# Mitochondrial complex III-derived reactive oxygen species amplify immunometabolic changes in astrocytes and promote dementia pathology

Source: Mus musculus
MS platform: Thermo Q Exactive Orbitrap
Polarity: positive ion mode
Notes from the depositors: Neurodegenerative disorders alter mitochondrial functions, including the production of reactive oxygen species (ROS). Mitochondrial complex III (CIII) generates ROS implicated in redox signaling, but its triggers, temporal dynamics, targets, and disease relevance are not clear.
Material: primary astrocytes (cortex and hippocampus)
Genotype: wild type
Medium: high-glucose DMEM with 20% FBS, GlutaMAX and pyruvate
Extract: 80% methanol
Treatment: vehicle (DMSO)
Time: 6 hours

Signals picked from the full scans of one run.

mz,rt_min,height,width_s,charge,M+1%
83.060,0.08,5.0e6,7,-,-
197.000,0.10,2.0e6,7,-,-
85.076,0.32,5.3e5,9,-,-
83.060,0.36,6.2e6,29,-,-
74.060,0.51,5.6e5,37,-,-
81.045,0.56,1.9e6,14,-,-
112.087,0.60,4.0e6,5,-,-
137.082,0.60,2.0e6,5,-,-
98.071,0.60,1.8e6,5,1,4
140.082,0.60,1.8e6,5,1,6
151.098,0.60,1.7e6,5,-,-
122.071,0.60,1.6e6,5,1,6
136.087,0.60,1.3e6,5,1,8
154.097,0.60,1.3e6,5,-,-
163.098,0.60,1.2e6,5,-,-
179.092,0.60,1.2e6,5,1,7
125.082,0.60,1.1e6,5,-,-
126.102,0.60,1.1e6,5,-,-
115.086,0.60,1.1e6,5,-,-
73.076,0.60,1.0e6,5,-,-
101.071,0.60,1.0e6,17,-,-
165.113,0.60,1.0e6,5,1,7
139.098,0.60,1.0e6,5,-,-
217.119,0.60,9.4e5,5,-,-
97.076,0.60,9.3e5,5,-,-
128.118,0.60,9.2e5,5,-,-
138.102,0.60,8.8e5,5,-,-
149.082,0.60,8.5e5,5,-,-
193.108,0.60,8.5e5,5,-,-
168.113,0.60,8.3e5,5,-,-
220.119,0.60,8.3e5,5,-,-
175.097,0.60,8.2e5,5,-,-
111.091,0.60,8.1e5,5,-,-
152.082,0.60,8.0e5,5,-,-
181.108,0.60,8.0e5,5,-,-
150.102,0.60,8.0e5,5,-,-
155.092,0.60,8.0e5,5,-,-
87.092,0.60,7.8e5,5,-,-
190.108,0.60,7.4e5,5,-,-
101.107,0.60,7.3e5,5,-,-
